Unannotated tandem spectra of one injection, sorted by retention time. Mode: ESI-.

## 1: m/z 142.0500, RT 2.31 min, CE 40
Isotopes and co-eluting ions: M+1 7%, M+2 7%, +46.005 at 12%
51.5039:0.88  54.7954:0.85  57.2251:1.00  71.3044:0.75  120.7607:0.88  125.6776:0.75

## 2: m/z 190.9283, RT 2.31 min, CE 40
57.0334:0.04  85.0283:0.21  87.0076:0.35  111.0076:1.00  129.0182:0.07

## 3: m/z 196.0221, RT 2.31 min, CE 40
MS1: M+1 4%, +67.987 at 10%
128.0343:1.00

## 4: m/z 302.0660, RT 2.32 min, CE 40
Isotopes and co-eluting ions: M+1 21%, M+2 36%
64.0398:0.84  152.8972:0.71  159.1520:0.83  242.0836:1.00  260.2496:0.98

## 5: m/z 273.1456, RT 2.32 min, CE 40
52.9726:0.17  64.9618:0.20  87.0085:0.39  133.0146:0.26  136.9868:0.74  168.9476:0.34  204.9743:0.28  213.0028:0.23  217.8827:0.41  217.9085:1.00

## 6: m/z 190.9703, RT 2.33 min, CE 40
57.0334:0.04  85.0283:0.22  87.0076:0.38  102.9476:0.05  111.0076:1.00  129.0183:0.07

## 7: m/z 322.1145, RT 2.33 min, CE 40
55.0397:0.36  59.0127:0.35  71.0131:0.41  77.9967:0.35  254.8285:0.38  301.0008:0.49  322.1177:1.00

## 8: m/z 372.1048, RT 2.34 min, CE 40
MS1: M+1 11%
103.9661:0.05  128.0343:1.00  197.7674:0.05  300.9894:0.10

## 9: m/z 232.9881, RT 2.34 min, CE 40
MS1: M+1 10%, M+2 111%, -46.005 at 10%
52.0791:0.06  58.0429:0.07  76.9198:0.07  78.9581:0.12  96.9594:0.15  96.9691:0.16  145.0076:0.94  161.0034:0.13  164.9277:0.10  164.9580:0.11  188.9478:0.08  188.9983:0.72  196.8108:0.08  214.9154:0.15  214.9799:0.09  215.1360:0.13  215.1616:0.67  232.9871:1.00

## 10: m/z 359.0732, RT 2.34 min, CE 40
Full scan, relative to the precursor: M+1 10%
71.0133:0.27  115.0038:0.82  216.7674:1.00  234.9767:0.16  243.7404:0.15  300.9832:0.34  305.2164:0.17

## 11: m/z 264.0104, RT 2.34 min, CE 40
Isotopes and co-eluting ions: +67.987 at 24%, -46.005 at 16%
93.0235:0.15  128.0359:1.00  196.0245:0.40  217.9332:0.22  218.0075:0.34

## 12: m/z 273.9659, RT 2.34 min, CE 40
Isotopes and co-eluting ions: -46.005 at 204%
134.0275:0.23  159.0139:0.22  183.9698:1.00  206.0507:0.30  227.9632:0.31

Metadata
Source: Triticum aestivum
MS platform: Thermo Q Exactive HF-X Orbitrap
Study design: Two high-quality wheat cultivars with different processing quality were compared by untargeted metabolomics of mature grains. The design compares cultivar ZM7698 with ZM22 (the control), with six replicates each, in positive and negative ionisation modes.
This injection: strain: Zhoumai 22; extract: 80% methanol; material: grain; method: negative polarity, C18; chromatography: Reversed phase; Thermo Hypersil GOLD C18 (100 x 2.1mm, 1.9um)
Title: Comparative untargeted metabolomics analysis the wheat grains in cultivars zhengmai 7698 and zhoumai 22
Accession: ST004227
